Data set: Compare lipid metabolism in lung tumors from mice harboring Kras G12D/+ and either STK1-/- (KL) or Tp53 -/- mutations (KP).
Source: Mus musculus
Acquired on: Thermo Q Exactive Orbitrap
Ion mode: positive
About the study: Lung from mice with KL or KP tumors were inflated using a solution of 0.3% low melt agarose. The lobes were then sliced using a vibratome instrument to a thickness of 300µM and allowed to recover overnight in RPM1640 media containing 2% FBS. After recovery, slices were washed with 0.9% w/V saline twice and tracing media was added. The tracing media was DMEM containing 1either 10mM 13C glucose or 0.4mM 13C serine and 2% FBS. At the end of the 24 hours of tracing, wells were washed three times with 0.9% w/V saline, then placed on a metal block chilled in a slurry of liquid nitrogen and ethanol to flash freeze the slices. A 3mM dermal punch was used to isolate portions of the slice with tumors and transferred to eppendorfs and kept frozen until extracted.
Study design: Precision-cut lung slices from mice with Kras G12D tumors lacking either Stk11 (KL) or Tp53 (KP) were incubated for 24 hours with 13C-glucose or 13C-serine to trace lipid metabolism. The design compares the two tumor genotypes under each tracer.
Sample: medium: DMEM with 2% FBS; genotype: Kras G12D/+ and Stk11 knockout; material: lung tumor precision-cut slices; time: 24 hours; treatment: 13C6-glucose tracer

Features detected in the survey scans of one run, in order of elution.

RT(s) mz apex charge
685 785.606 2.7e6 1
685 738.543 2.0e6 1
685 768.579 1.8e6 -
685 763.547 1.2e6 -
685 594.545 9.5e5 -
685 591.534 5.6e6 1
685 816.556 2.1e6 1
685 826.536 1.3e6 -
685 858.524 1.1e6 -
685 766.594 9.4e5 -
685 774.711 8.6e5 1
685 716.577 7.4e5 -
686 654.554 4.1e6 -
686 784.584 2.9e6 1
686 790.574 9.8e5 1
686 827.762 8.0e5 -
686 607.492 7.5e5 -
687 516.425 5.5e6 1
687 889.580 4.5e6 -
687 1448.068 4.2e6 1
687 564.429 2.3e6 1
687 825.563 1.9e6 1
687 811.579 1.8e6 -
687 934.822 1.1e6 1
687 848.611 1.1e6 1
687 868.606 9.6e5 1
687 910.618 7.1e5 1
687 845.599 6.8e5 -
687 1510.084 5.4e6 1
687 906.606 5.2e6 -
687 842.590 4.6e6 1
687 740.518 2.0e6 -
687 688.528 1.6e6 -
687 741.542 1.4e6 -
687 892.589 1.2e6 -
687 1522.082 1.0e6 1
687 734.568 8.4e5 1
687 827.539 7.2e5 -
688 765.516 3.4e6 1
688 824.579 3.1e6 1
688 632.561 1.9e6 1
688 802.534 1.7e6 1
688 835.621 1.3e6 1
688 860.805 1.1e6 -
688 835.530 8.4e5 -
688 1608.099 8.3e5 1
688 679.565 7.2e5 -
688 646.581 2.0e6 1
688 1564.113 1.4e6 1
688 1453.098 1.1e6 1
688 850.558 1.1e6 -
688 691.574 1.1e6 1
688 818.593 9.3e5 -
688 722.563 8.7e5 -
688 1502.096 8.5e5 1
688 540.498 8.5e5 -
689 1474.083 3.9e6 1
689 894.600 1.6e6 1
689 1498.082 1.8e6 -
689 689.531 7.3e5 -
690 1516.112 3.2e6 1
690 637.555 2.1e6 1
690 897.584 1.9e6 1
690 1426.135 1.7e6 1
690 1634.114 1.5e6 1
690 1500.091 7.4e5 1
690 1542.120 6.8e5 -
690 741.515 3.9e6 1
690 681.523 3.7e6 1
690 1581.135 2.6e6 1
690 1507.119 2.2e6 1
690 708.590 1.0e6 -
690 1458.108 8.4e5 -
690 719.627 8.1e5 -
691 713.607 3.3e6 1
691 717.621 2.9e6 -
691 711.599 2.2e6 1
691 709.593 1.7e6 1
691 1610.114 1.4e6 1
691 1442.079 1.2e6 -
691 798.644 8.2e5 -
691 746.533 7.1e5 -
691 690.543 5.5e6 1
691 712.526 4.4e6 1
691 1557.136 3.3e6 1
691 613.555 2.3e6 1
691 717.514 2.0e6 -
691 776.580 1.9e6 1
691 1511.137 1.5e6 -
691 870.599 8.9e5 -
691 779.588 7.3e5 -
692 873.584 1.9e6 1
692 636.497 1.6e6 -
692 582.544 1.4e6 -
692 1584.099 1.3e6 1
692 661.527 3.6e6 1
692 834.582 3.2e6 -
692 1533.136 1.9e6 1
692 796.548 1.8e6 -
692 579.534 1.5e6 -
692 688.581 1.3e6 -
692 1612.121 1.2e6 -
692 836.522 9.9e5 -
693 1560.099 4.8e6 1
693 1424.067 4.3e6 1
693 1421.145 2.3e6 1
693 1419.138 1.7e6 1
693 1418.134 1.1e6 -
693 1432.181 8.4e5 -
693 700.573 2.9e6 1
693 1499.086 1.4e6 -
693 795.563 1.3e6 -
693 682.561 1.2e6 1
693 1473.123 1.0e6 -
693 762.542 9.0e5 -
693 773.552 7.6e5 -
694 1495.117 1.6e6 1
694 833.578 6.8e6 -
694 1501.135 1.9e6 1
694 1518.073 1.5e6 -
694 835.586 1.3e6 -
694 795.603 1.1e6 -
695 812.522 1.9e6 -
695 1435.145 7.2e6 1
695 737.641 2.9e6 -
695 670.480 1.9e6 -
695 1494.114 1.3e6 -
696 1434.051 2.0e6 1
696 711.118 8.0e5 -
696 1450.083 4.3e6 -
696 714.542 2.9e6 -
696 520.508 1.5e6 -
696 772.548 1.3e6 -
696 656.569 1.1e6 -
696 813.526 1.0e6 -
697 771.564 2.2e6 1
697 744.493 1.4e6 -
697 932.621 1.2e6 1
697 1544.086 1.2e6 -
697 793.597 1.1e6 -
697 865.579 9.7e5 -
698 747.563 3.8e6 1
698 741.515 3.1e6 1
698 1444.037 3.1e6 1
698 1471.093 1.6e6 -
698 788.521 7.3e6 1
698 720.495 3.4e6 1
698 655.565 2.9e6 -
698 1586.114 1.3e6 -
698 766.593 1.0e6 -
699 777.564 5.7e6 1
699 608.560 4.5e6 1
699 1451.087 3.7e6 1
699 664.491 3.6e6 1
699 761.570 2.4e6 -
699 704.523 2.2e6 -
699 1483.093 2.1e6 1
699 928.832 1.9e6 1
699 791.531 1.9e6 1
699 800.610 1.7e6 -
699 1565.128 1.4e6 -
699 915.595 1.3e6 1
699 762.527 1.1e6 -
699 814.559 4.5e6 1
699 880.584 3.7e6 1
699 610.567 1.9e6 -
699 818.568 1.8e6 -
699 1500.095 1.2e6 -
699 667.501 1.1e6 -
699 1589.131 1.0e6 -
700 764.522 7.4e6 1
700 525.537 5.2e6 1
700 696.496 4.9e6 1
700 1448.117 2.6e6 1
700 1470.051 1.9e6 1
700 767.530 1.7e6 -
700 1542.127 1.4e6 -
700 1473.069 1.0e6 -
700 1460.067 9.4e5 -
700 1435.120 4.3e6 1
700 543.547 4.0e6 1
700 1476.096 3.2e6 1
700 518.493 2.9e6 1
700 716.557 2.6e6 1
700 1472.108 2.3e6 -
700 1509.111 1.9e6 -
700 1496.065 1.8e6 1
700 1428.041 1.1e6 -
700 678.544 1.0e6 -
701 757.635 3.1e6 1
701 740.522 2.7e6 -
701 537.507 1.0e6 -
701 759.644 3.6e6 1
701 752.618 1.8e6 -
702 738.571 6.4e6 -
702 739.575 5.3e6 -
702 1471.123 5.0e6 -
702 1523.110 1.5e6 -
702 1484.166 1.5e6 -
702 536.503 1.5e6 -
